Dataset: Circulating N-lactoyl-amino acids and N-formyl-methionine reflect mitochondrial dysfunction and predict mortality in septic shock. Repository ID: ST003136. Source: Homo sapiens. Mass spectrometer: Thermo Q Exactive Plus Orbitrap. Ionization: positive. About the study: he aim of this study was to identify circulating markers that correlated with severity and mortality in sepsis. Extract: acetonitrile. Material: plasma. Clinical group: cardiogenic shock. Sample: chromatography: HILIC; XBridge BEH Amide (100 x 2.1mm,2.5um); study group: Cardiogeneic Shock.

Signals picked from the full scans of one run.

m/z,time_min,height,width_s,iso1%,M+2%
171.076,4.44,3.5e4,8,-,-
152.068,4.46,3.6e5,5,-,-
192.061,4.46,2.5e5,5,-,-
170.079,4.46,2.3e5,6,-,-
131.084,4.46,1.5e5,4,-,-
324.080,4.46,1.3e5,5,-,-
98.071,4.46,1.1e5,23,-,-
156.065,4.46,9.0e4,6,-,-
335.098,4.46,7.4e4,6,-,-
127.050,4.46,7.0e4,8,-,-
192.040,4.46,6.9e4,8,-,-
387.100,4.46,6.5e4,5,-,-
495.236,4.46,4.5e4,6,-,-
215.103,4.46,4.4e4,5,-,-
102.091,4.48,1.1e6,6,5,-
122.081,4.48,1.1e6,6,-,-
186.112,4.48,5.6e5,5,-,-
88.076,4.48,4.8e5,17,-,-
129.102,4.48,4.7e5,7,-,-
353.192,4.48,3.0e5,8,19,-
194.079,4.48,2.3e5,7,-,-
137.046,4.48,3.5e4,11,-,-
204.087,4.50,1.0e6,7,9,-
206.040,4.50,6.4e5,5,-,-
222.097,4.50,6.4e5,10,10,-
478.207,4.50,6.2e5,7,24,-
186.076,4.50,4.0e5,7,-,-
72.081,4.50,3.0e5,11,-,-
138.055,4.50,2.8e5,7,-,-
592.368,4.50,1.7e5,6,-,-
199.058,4.50,1.5e5,4,-,-
585.270,4.50,1.4e5,7,38,-
126.055,4.50,1.3e5,10,-,-
120.066,4.50,1.2e5,5,-,-
486.173,4.50,9.6e4,8,-,-
464.192,4.50,6.0e4,8,-,-
157.975,4.50,6.0e4,18,-,-
258.069,4.50,5.9e4,7,-,-
96.044,4.50,5.8e4,14,-,-
117.102,4.50,4.6e4,22,-,-
